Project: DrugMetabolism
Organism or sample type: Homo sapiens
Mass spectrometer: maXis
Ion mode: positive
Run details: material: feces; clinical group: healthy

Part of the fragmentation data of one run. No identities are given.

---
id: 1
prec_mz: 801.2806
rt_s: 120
mz: [400.124, 621.216, 622.220, 204.085, 418.133, 238.073, 340.102, 623.215, 401.126, 280.083, 376.118, 298.093, 403.147, 183.096, 168.064, 358.117, 644.988, 644.011, 187.076, 323.065, 702.285, 384.143, 586.196, 144.067, 182.041, 263.109, 478.147, 582.534, 374.135, 740.993, 234.067, 176.073, 225.122, 279.104, 444.150, 598.143]
intensity: [100, 80, 34, 28, 20, 17, 15, 14, 12, 10, 9, 9, 8, 8, 7, 7, 7, 6, 6, 6, 6, 5, 5, 5, 5, 5, 5, 5, 5, 5, 5, 5, 5, 5, 5, 5]

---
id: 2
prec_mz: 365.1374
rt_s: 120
mz: [365.134, 301.191, 316.152, 362.825, 314.166, 223.107, 315.834, 246.095, 303.142, 243.060, 269.180, 331.139, 84.041, 186.053, 234.089, 152.070, 298.141, 363.200, 142.042, 263.094, 363.134, 319.166, 329.103, 235.099, 264.099, 220.129, 245.127, 246.037, 168.105, 187.105, 110.055, 199.117, 236.011, 176.914, 344.858]
intensity: [100, 7, 6, 6, 6, 5, 5, 5, 5, 5, 5, 5, 4, 4, 4, 4, 4, 4, 4, 4, 4, 4, 4, 4, 4, 3, 3, 3, 3, 3, 3, 3, 3, 3, 3]

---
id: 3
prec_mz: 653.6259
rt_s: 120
mz: [337.104, 338.107, 526.189, 339.119, 467.723, 540.151, 650.193, 613.215, 173.127, 537.203, 318.107, 382.129, 415.681, 521.644]
intensity: [100, 22, 3, 3, 3, 3, 3, 2, 2, 2, 2, 2, 2, 2]

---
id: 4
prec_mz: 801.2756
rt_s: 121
mz: [621.212, 400.122, 622.224, 204.086, 401.129, 418.126, 340.101, 181.081, 178.047, 238.067, 366.140, 623.217, 182.038, 621.152, 621.285, 634.135, 677.600, 582.264, 179.031, 400.066, 676.002, 197.044, 223.079, 298.086, 757.563, 422.697, 478.155, 799.290, 251.105, 653.702, 161.028, 450.547, 634.582, 643.977, 688.265, 204.065]
intensity: [100, 54, 39, 16, 13, 12, 12, 11, 10, 8, 7, 7, 6, 6, 5, 5, 4, 4, 4, 4, 4, 4, 4, 4, 4, 3, 3, 3, 3, 3, 3, 3, 3, 3, 3, 3]

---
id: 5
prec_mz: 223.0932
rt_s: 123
mz: [223.095, 183.067, 210.046, 176.125, 205.061, 221.068, 184.065, 146.057, 159.964, 121.077, 217.019, 207.076, 181.045]
intensity: [100, 10, 10, 9, 8, 8, 7, 7, 7, 6, 6, 6, 5]

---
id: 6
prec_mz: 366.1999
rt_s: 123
mz: [226.120, 86.092, 166.087, 364.152, 347.154, 118.084, 254.122, 348.145, 137.044, 217.079, 227.073, 120.071, 183.112, 294.192, 256.181, 159.110, 268.095, 197.125, 277.998, 293.165, 308.090, 320.137, 342.012, 88.036, 205.089, 268.168, 350.176, 84.039, 163.072, 225.141, 263.158, 112.078, 164.082, 214.125, 219.046, 261.116]
intensity: [100, 68, 54, 51, 49, 47, 45, 45, 41, 40, 37, 35, 34, 34, 33, 31, 31, 30, 30, 30, 30, 30, 30, 29, 29, 29, 29, 27, 27, 27, 27, 26, 26, 26, 26, 26]

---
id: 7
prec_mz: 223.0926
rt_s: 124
mz: [223.094, 105.031, 213.131, 165.049, 166.129, 186.128, 200.105, 159.030, 121.102, 87.984, 199.101, 90.060, 193.993, 196.053, 209.107, 206.105, 137.089, 149.060, 170.962, 141.956]
intensity: [100, 11, 10, 8, 7, 7, 7, 6, 6, 5, 5, 4, 4, 4, 4, 4, 4, 4, 4, 3]

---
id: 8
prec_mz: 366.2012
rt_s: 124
mz: [120.076, 341.149, 244.101, 306.168, 166.088, 226.118, 84.039, 215.133, 129.067, 350.102, 366.200, 228.076, 225.137, 101.107, 138.090, 202.111, 319.096, 232.106, 340.180, 359.662, 87.095, 221.020, 242.154, 176.031, 304.109, 350.176, 95.042, 307.162, 319.677, 163.086, 239.102, 250.020, 275.100, 352.863, 156.077, 334.213]
intensity: [100, 83, 76, 76, 71, 71, 69, 69, 66, 66, 64, 61, 56, 54, 54, 54, 54, 53, 53, 53, 51, 51, 51, 49, 47, 47, 46, 46, 46, 44, 44, 44, 44, 44, 42, 41]

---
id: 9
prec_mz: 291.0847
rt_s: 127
mz: [139.035, 123.040, 291.087, 165.050, 272.086, 207.065, 140.036, 147.042, 230.076, 176.052, 86.092, 161.065, 261.159, 221.093, 249.040, 233.034, 276.785, 185.046, 81.027, 249.016, 253.155, 280.168, 273.076, 151.040, 182.053, 205.045, 239.150, 244.138, 265.179]
intensity: [100, 66, 47, 27, 26, 22, 17, 16, 15, 13, 13, 11, 11, 11, 9, 9, 8, 8, 8, 8, 8, 8, 7, 7, 7, 7, 7, 7, 7]

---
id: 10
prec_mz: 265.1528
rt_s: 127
mz: [120.078, 265.156, 118.078, 121.080, 196.068, 205.084, 185.068, 236.117, 258.106, 197.129, 167.039, 164.115, 219.256, 259.047, 212.047, 248.090, 98.053, 221.127, 257.066, 239.043, 226.001, 182.024, 219.148, 237.020, 116.070, 167.066, 170.103, 204.061, 166.047]
intensity: [100, 47, 18, 10, 8, 8, 8, 7, 7, 7, 6, 6, 6, 6, 6, 6, 5, 5, 5, 5, 5, 5, 5, 5, 4, 4, 4, 4, 4]

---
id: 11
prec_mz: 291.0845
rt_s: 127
mz: [139.035, 123.040, 165.050, 207.066, 291.087, 272.089, 273.100, 140.038, 147.048, 179.069, 246.075, 125.056, 85.082, 127.035, 274.092, 133.050, 237.137, 124.042, 180.057, 244.150, 284.111, 139.001, 198.064, 232.069, 149.036, 286.150, 166.047, 135.965, 228.103, 229.163, 267.142, 235.160, 262.126, 265.104, 271.107, 289.154]
intensity: [100, 61, 32, 28, 26, 17, 16, 12, 10, 9, 9, 8, 8, 8, 7, 7, 7, 6, 6, 6, 6, 6, 6, 6, 6, 5, 5, 5, 5, 5, 5, 5, 5, 5, 5, 5]

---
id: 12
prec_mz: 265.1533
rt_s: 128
mz: [120.076, 121.080, 245.051, 96.039, 245.865, 216.085, 259.915, 149.110, 248.128, 140.984, 164.100, 161.081, 178.057, 205.047, 220.099, 116.065, 119.087, 131.088, 244.121, 105.051, 113.089, 130.090, 218.949, 75.060, 126.053, 157.140, 213.120, 160.982, 249.989, 84.078, 152.067]
intensity: [100, 42, 8, 8, 7, 7, 7, 6, 6, 6, 6, 6, 6, 6, 6, 5, 5, 5, 5, 5, 5, 5, 5, 4, 4, 4, 4, 4, 4, 4, 4]

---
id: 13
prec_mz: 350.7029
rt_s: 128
mz: [199.179, 86.092, 227.178, 175.119, 350.706, 349.144, 341.693, 192.080, 349.121, 342.200, 167.082, 201.125, 227.108, 273.113, 194.104, 213.105, 274.152, 318.671, 211.109, 290.144, 129.094, 181.078, 213.032, 297.172, 212.096, 203.093, 213.080, 263.173, 225.077, 300.112, 109.069, 349.087]
intensity: [100, 71, 44, 24, 20, 15, 14, 13, 13, 10, 9, 9, 9, 9, 9, 9, 9, 9, 9, 8, 8, 8, 8, 8, 8, 7, 7, 7, 7, 7, 7, 7]

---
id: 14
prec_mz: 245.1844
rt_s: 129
mz: [86.092, 245.182, 132.023, 132.100, 238.100, 185.012, 212.057, 131.093, 87.089, 204.131, 199.053, 227.174, 125.093, 202.144, 212.093, 233.137, 227.102, 199.177, 132.044, 144.086, 193.085, 205.121, 204.081]
intensity: [100, 44, 21, 17, 10, 9, 9, 9, 8, 8, 8, 8, 6, 6, 6, 6, 5, 5, 5, 5, 4, 4, 4]

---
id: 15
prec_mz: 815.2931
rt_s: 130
mz: [621.214, 400.122, 340.099, 204.085, 238.073, 182.041, 401.136, 418.135, 622.216, 196.060, 585.203, 126.052, 298.092, 280.078, 186.074, 633.739, 661.735, 743.592, 205.087, 279.099, 623.623, 717.122, 619.138, 622.268, 813.297, 281.098, 400.077, 578.753, 197.038, 270.097, 304.125, 592.050, 623.216, 138.056, 178.048, 341.106]
intensity: [100, 82, 27, 21, 13, 13, 12, 11, 10, 9, 9, 9, 8, 7, 6, 6, 6, 6, 6, 5, 5, 5, 5, 5, 5, 5, 5, 5, 5, 5, 5, 5, 5, 5, 5, 5]

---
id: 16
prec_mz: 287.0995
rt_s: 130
mz: [287.102, 135.081, 218.090, 249.017, 254.080, 225.139, 184.049, 207.146, 255.143, 95.044, 157.133, 191.076, 198.081, 128.102, 262.133, 84.075, 111.114, 166.136, 168.060, 274.808, 151.087, 155.148, 235.139, 252.102, 259.014, 270.083, 123.048, 156.074, 195.117, 202.034, 224.123, 239.067, 243.110]
intensity: [100, 10, 10, 10, 10, 9, 9, 9, 9, 8, 8, 8, 8, 8, 8, 7, 7, 7, 7, 7, 7, 7, 7, 7, 7, 7, 7, 7, 7, 7, 7, 7, 7]

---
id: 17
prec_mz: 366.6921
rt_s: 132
mz: [365.138, 191.116, 120.076, 321.129, 86.092, 250.133, 364.691, 101.067, 348.186, 84.076, 232.091, 365.182, 366.692, 183.111, 129.102, 322.121, 323.871, 116.064, 175.140, 200.102, 254.142, 320.159, 122.063, 259.133, 290.156, 158.090, 347.174, 204.138, 295.153, 317.655, 132.100, 190.128, 215.105, 184.086, 210.114, 248.052]
intensity: [100, 35, 24, 20, 19, 17, 17, 16, 16, 13, 12, 12, 12, 12, 11, 10, 10, 10, 9, 9, 9, 9, 9, 9, 9, 9, 9, 8, 8, 8, 8, 8, 8, 8, 8, 8]

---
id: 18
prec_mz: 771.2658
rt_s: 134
mz: [400.124, 358.112, 621.214, 204.084, 579.205, 359.112, 179.031, 418.127, 178.047, 238.076, 401.127, 580.201, 340.101, 298.081, 741.260, 376.125, 180.033, 182.043, 366.140, 410.161, 280.079, 316.106, 343.099, 581.218, 186.073, 210.077, 769.278, 341.107, 623.214, 382.116, 754.345, 622.205, 261.037, 402.131, 581.190, 682.200]
intensity: [100, 79, 60, 50, 50, 30, 28, 20, 20, 19, 17, 17, 16, 16, 13, 12, 10, 10, 9, 9, 9, 9, 7, 7, 7, 7, 7, 7, 7, 7, 7, 6, 6, 6, 6, 6]

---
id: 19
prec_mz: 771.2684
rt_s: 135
mz: [400.121, 621.213, 204.087, 358.109, 579.198, 238.071, 179.036, 623.219, 366.141, 660.259, 182.043, 340.102, 741.255, 376.134, 767.285, 359.129, 196.058, 418.141, 355.802, 401.128, 503.186, 299.081, 461.140, 239.053, 316.096, 367.145, 284.057, 220.067, 690.729, 371.127, 410.156, 463.568, 569.637, 585.595, 652.835, 280.178]
intensity: [100, 63, 39, 34, 30, 26, 22, 22, 21, 20, 19, 17, 17, 16, 15, 14, 13, 13, 12, 12, 12, 11, 11, 11, 11, 11, 11, 10, 10, 10, 10, 10, 10, 10, 10, 9]

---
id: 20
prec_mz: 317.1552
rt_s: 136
mz: [149.057, 317.153, 150.061, 86.092, 136.073, 102.091, 227.051, 105.031, 315.191, 315.131, 102.064, 298.089, 171.078, 209.076, 155.030, 307.138, 241.101, 295.071, 210.071, 163.050, 293.168, 87.094, 164.031, 195.047, 229.126, 116.069, 140.071, 157.104, 293.045, 194.069, 246.149, 163.099, 170.178, 211.143, 245.037, 281.211]
intensity: [100, 23, 12, 11, 9, 9, 9, 7, 7, 7, 6, 6, 5, 5, 5, 5, 5, 5, 5, 5, 5, 5, 5, 5, 5, 4, 4, 4, 4, 4, 4, 4, 4, 4, 4, 4]

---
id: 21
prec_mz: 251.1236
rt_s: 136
mz: [251.126, 86.094, 191.040, 158.088, 175.116, 161.059, 185.162, 175.040, 233.053, 126.045, 117.065, 193.162, 136.073, 186.165, 191.115, 146.094, 201.025, 213.160, 120.078, 98.045, 75.053, 168.131, 191.066, 219.145, 194.121, 129.099, 98.108]
intensity: [100, 13, 12, 11, 9, 8, 7, 7, 6, 6, 6, 6, 5, 5, 5, 5, 5, 4, 4, 4, 4, 4, 4, 4, 3, 3, 3]

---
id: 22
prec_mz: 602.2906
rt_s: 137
mz: [244.125, 602.292, 593.772, 358.175, 599.303, 599.222, 245.128, 254.126, 361.099, 271.146, 387.198, 359.180, 364.680, 600.194, 594.283, 217.121, 571.259, 289.139, 599.920, 147.072, 344.146, 423.683, 570.279, 419.128, 112.075, 201.130, 237.085, 285.184, 583.999, 585.194, 538.713, 278.078, 324.123, 356.757, 561.706, 600.233]
intensity: [100, 76, 34, 20, 20, 17, 16, 14, 13, 13, 12, 12, 12, 11, 10, 10, 10, 10, 10, 9, 9, 9, 9, 8, 8, 8, 8, 8, 8, 8, 8, 7, 7, 7, 7, 7]

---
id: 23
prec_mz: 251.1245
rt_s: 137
mz: [251.124, 233.043, 185.031, 186.117, 148.108, 123.039, 213.160, 241.063, 223.152, 228.179, 186.037, 200.026, 218.103, 116.060, 172.982, 185.099, 233.068, 215.075, 224.046, 229.035, 132.081, 161.057, 190.948, 234.045, 196.061, 242.029]
intensity: [100, 18, 11, 11, 10, 9, 9, 9, 9, 9, 8, 8, 8, 8, 8, 8, 8, 7, 7, 7, 6, 6, 6, 6, 5, 5]

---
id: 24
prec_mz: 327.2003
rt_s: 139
mz: [89.055, 327.197, 133.083, 177.112, 325.200, 239.149, 290.081, 120.076, 134.088, 129.106, 116.066, 183.107, 282.147, 311.105, 325.139, 177.062, 86.093, 196.066, 322.144, 198.988, 211.106, 307.060, 252.972, 161.073, 309.042, 309.133, 265.079, 81.029, 249.156, 297.116, 304.104, 130.082, 147.103, 208.067, 229.146, 278.026]
intensity: [100, 59, 40, 38, 23, 19, 17, 17, 15, 13, 13, 12, 12, 12, 12, 11, 11, 11, 11, 10, 10, 10, 9, 9, 9, 9, 9, 8, 8, 8, 8, 8, 8, 8, 8, 8]

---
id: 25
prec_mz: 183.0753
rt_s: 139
mz: [183.076, 141.956, 159.973, 161.063, 135.968, 94.060, 118.015, 149.050, 97.969, 100.935, 106.024, 137.094, 167.069, 176.979, 113.053]
intensity: [100, 22, 22, 11, 10, 9, 9, 8, 8, 7, 6, 5, 5, 5, 5]

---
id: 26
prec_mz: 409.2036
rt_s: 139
mz: [409.204, 323.186, 391.195, 392.203, 182.079, 371.216, 86.091, 365.143, 84.078, 372.219, 407.211, 407.240, 245.119, 407.173, 201.122, 375.162, 248.140, 102.048, 149.056, 321.156, 229.118, 178.082, 246.188, 368.125, 320.126, 380.869, 366.198, 383.157, 178.054, 327.128, 128.069, 168.045, 386.110, 351.858, 132.059, 306.149]
intensity: [100, 21, 21, 13, 13, 12, 11, 9, 9, 8, 8, 8, 7, 7, 7, 7, 6, 6, 6, 6, 6, 6, 6, 6, 6, 6, 5, 5, 5, 5, 5, 5, 5, 5, 5, 5]

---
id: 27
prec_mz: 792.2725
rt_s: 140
mz: [400.124, 186.076, 204.088, 138.053, 358.116, 401.124, 238.071, 621.217, 790.337, 450.272, 238.049, 603.206, 612.256, 418.029, 514.113, 366.145, 418.132, 760.047, 358.172, 126.050, 205.093, 341.098, 375.059, 480.209, 112.075, 418.241, 479.202, 178.048, 196.062, 369.167, 688.677, 790.297, 790.381, 134.057, 359.114, 790.229]
intensity: [100, 30, 28, 16, 16, 16, 14, 13, 11, 10, 9, 9, 8, 8, 8, 8, 8, 8, 8, 7, 7, 7, 7, 7, 7, 7, 7, 7, 7, 7, 6, 6, 6, 6, 6, 6]

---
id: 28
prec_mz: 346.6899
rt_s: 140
mz: [201.122, 187.109, 247.129, 215.095, 345.159, 345.102, 255.145, 327.178, 229.122, 158.088, 163.028, 273.035, 120.076, 201.088, 300.190, 330.150, 115.078, 223.106, 206.070, 116.066, 325.685, 344.966, 204.121, 211.078, 230.114, 165.054, 88.035, 164.079, 328.217, 142.080, 178.057, 224.107, 280.049, 336.185, 139.031, 162.092]
intensity: [100, 61, 46, 43, 35, 32, 28, 27, 23, 20, 20, 20, 19, 18, 18, 18, 17, 17, 17, 16, 16, 16, 16, 16, 16, 15, 14, 14, 14, 14, 14, 14, 14, 14, 13, 13]

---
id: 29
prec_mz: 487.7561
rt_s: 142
mz: [263.139, 478.751, 487.750, 479.253, 471.238, 129.100, 299.691, 479.756, 326.165, 312.121, 486.173, 242.148, 479.727, 339.662, 485.203, 485.175, 120.063, 486.225, 309.175, 201.126, 422.245, 159.110, 305.123, 367.183, 142.048, 470.238, 264.139, 223.001, 273.033, 280.068, 337.099, 440.235, 373.209, 197.129, 225.118, 240.142]
intensity: [100, 53, 43, 39, 28, 25, 19, 19, 18, 18, 17, 17, 17, 16, 15, 14, 14, 14, 13, 13, 13, 13, 13, 13, 12, 12, 12, 12, 12, 12, 12, 12, 11, 11, 11, 11]

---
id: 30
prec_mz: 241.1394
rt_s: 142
mz: [241.139, 201.005, 97.023, 128.971, 174.028, 185.994, 236.990, 237.993, 85.011, 164.999, 222.104, 238.980, 147.088, 198.982, 185.010, 210.794, 213.119, 126.053, 239.089, 98.055, 124.037, 192.026, 194.100, 196.969, 228.985, 110.058, 138.088, 85.025, 135.079, 219.083, 87.040, 136.984, 147.001, 163.012, 210.038, 219.018]
intensity: [100, 11, 10, 7, 7, 7, 7, 7, 7, 7, 6, 6, 6, 6, 6, 6, 5, 5, 5, 5, 5, 5, 5, 5, 5, 5, 5, 4, 4, 4, 4, 4, 4, 4, 4, 4]

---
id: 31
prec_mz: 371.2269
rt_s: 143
mz: [371.228, 133.082, 89.056, 177.110, 283.178, 327.196, 197.124, 369.193, 178.111, 130.087, 147.074, 221.137, 87.039, 269.068, 239.151, 340.693, 366.944, 339.129, 239.141, 176.140, 204.146, 196.091, 363.178, 134.075, 351.149, 179.121, 228.108, 274.141, 149.072, 194.113, 255.130, 269.169, 306.799, 369.297, 222.942, 343.141]
intensity: [100, 64, 51, 51, 13, 12, 9, 8, 8, 8, 8, 8, 8, 7, 6, 6, 5, 5, 5, 5, 5, 5, 5, 5, 5, 4, 4, 4, 4, 4, 4, 4, 4, 4, 4, 4]

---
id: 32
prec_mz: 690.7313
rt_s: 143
mz: [400.124, 238.069, 401.125, 340.102, 621.211, 280.079, 204.085, 298.092, 182.040, 220.062, 622.224, 256.085, 376.144, 179.037, 178.047, 269.173, 687.347, 196.055, 258.108, 341.108, 510.128, 688.235, 292.089, 488.689, 291.099, 419.150, 418.136, 562.171, 376.181, 194.077, 402.140, 150.055, 275.109, 499.776, 245.133, 471.682]
intensity: [100, 36, 30, 21, 20, 16, 14, 11, 9, 9, 9, 9, 8, 8, 7, 7, 7, 7, 7, 6, 6, 6, 6, 6, 6, 5, 5, 5, 5, 5, 5, 5, 5, 5, 5, 5]

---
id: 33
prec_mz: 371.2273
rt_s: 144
mz: [133.083, 371.231, 89.056, 177.109, 171.093, 283.174, 309.122, 221.138, 134.085, 369.299, 96.083, 130.050, 356.167, 369.154, 356.110, 199.067, 333.071, 358.154, 235.088, 242.148, 114.049, 130.082, 193.083, 230.134, 255.042, 325.122, 363.158, 121.085, 192.082, 304.157, 87.038, 149.062, 164.122, 212.140, 241.099, 326.188]
intensity: [100, 97, 66, 53, 18, 17, 15, 15, 14, 13, 13, 12, 12, 12, 12, 11, 11, 11, 10, 10, 10, 10, 10, 10, 10, 10, 10, 10, 10, 10, 9, 9, 9, 9, 9, 9]

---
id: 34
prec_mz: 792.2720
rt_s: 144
mz: [400.124, 621.215, 401.130, 204.085, 622.216, 298.094, 783.274, 205.086, 238.066, 358.102, 178.049, 623.216, 340.103, 280.081, 418.136, 196.058, 382.116, 220.060, 239.062, 366.138, 789.275, 198.997, 789.327, 419.145, 561.291, 86.091, 122.053, 269.130, 789.399, 382.993, 434.187, 775.283, 789.900, 786.755, 151.057, 184.056]
intensity: [100, 64, 24, 16, 16, 16, 13, 11, 11, 11, 10, 10, 9, 9, 9, 8, 8, 7, 7, 7, 7, 5, 5, 4, 4, 4, 4, 4, 4, 4, 4, 4, 4, 4, 4, 4]

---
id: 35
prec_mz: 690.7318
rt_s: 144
mz: [400.121, 418.130, 401.128, 178.045, 213.121, 622.026, 238.071, 201.124, 558.763, 184.106, 261.148, 298.090, 302.159, 204.084, 536.587, 402.123, 687.389, 104.101, 220.056, 340.095, 378.115, 464.106, 550.199, 622.205, 358.126, 688.284, 365.149, 475.688, 308.047, 426.810, 428.106, 500.283, 688.238, 491.716, 669.586, 293.013]
intensity: [100, 28, 21, 19, 19, 18, 17, 13, 13, 12, 12, 12, 12, 12, 12, 11, 11, 11, 11, 11, 11, 11, 11, 10, 10, 10, 9, 9, 9, 9, 9, 9, 9, 9, 9, 9]

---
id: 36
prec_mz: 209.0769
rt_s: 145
mz: [209.077, 149.060, 186.127, 134.091, 176.037, 173.038, 85.053, 120.072, 147.104, 160.069, 156.011, 160.113, 110.066, 130.088, 193.089, 191.136, 113.956, 186.960]
intensity: [100, 19, 9, 8, 8, 8, 7, 7, 6, 6, 5, 5, 5, 5, 5, 5, 4, 4]

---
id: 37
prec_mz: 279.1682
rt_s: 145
mz: [120.077, 279.169, 121.084, 132.099, 233.165, 86.092, 98.035, 163.105, 261.120, 224.025, 196.103, 158.996, 195.914, 233.136, 120.038, 141.087, 177.139, 218.079, 257.068, 199.120, 130.048, 188.099, 223.046, 87.038, 138.058, 180.089, 125.090, 181.042, 211.117, 231.946, 233.098, 234.161]
intensity: [100, 30, 7, 5, 5, 5, 5, 4, 4, 4, 4, 4, 3, 3, 3, 3, 3, 3, 3, 3, 3, 3, 3, 2, 2, 2, 2, 2, 2, 2, 2, 2]

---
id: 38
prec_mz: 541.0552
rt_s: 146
mz: [271.030, 156.010, 272.031, 273.025, 267.152, 268.159, 283.152, 157.012, 539.211, 539.320, 269.129, 538.691, 538.164, 181.051, 267.113, 448.159, 481.284, 528.199]
intensity: [100, 31, 12, 11, 5, 4, 3, 3, 3, 3, 3, 3, 3, 2, 2, 2, 2, 2]

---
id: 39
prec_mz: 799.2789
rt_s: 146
mz: [400.125, 238.069, 418.130, 401.131, 621.208, 271.028, 204.085, 784.273, 621.257, 797.387, 280.075, 650.335, 156.010, 248.075, 358.099, 622.217, 783.263, 168.067, 340.112, 419.143, 295.006, 528.198, 660.135, 783.192, 785.263, 220.066, 529.196, 623.214, 714.551, 417.145, 441.265, 179.044, 181.053, 486.112, 587.229, 584.659]
intensity: [100, 28, 23, 22, 21, 21, 19, 15, 12, 12, 9, 9, 9, 9, 9, 8, 8, 8, 8, 8, 8, 8, 8, 8, 8, 7, 7, 7, 7, 7, 7, 7, 7, 7, 7, 7]

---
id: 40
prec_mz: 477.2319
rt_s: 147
mz: [477.231, 247.120, 229.155, 475.239, 229.119, 461.290, 196.103, 279.134, 475.116, 270.118, 475.181, 201.119, 251.132, 462.123, 377.371, 456.672, 264.102, 374.090, 404.217, 139.024, 344.141, 345.147, 120.078, 250.105, 360.163, 372.712, 428.209, 210.127, 227.136, 321.103, 367.130, 99.040, 200.121, 220.131, 228.133, 315.101]
intensity: [100, 16, 15, 15, 13, 13, 11, 9, 9, 8, 8, 8, 7, 7, 6, 6, 6, 6, 6, 6, 6, 6, 5, 5, 5, 5, 5, 5, 5, 5, 5, 5, 5, 5, 5, 5]
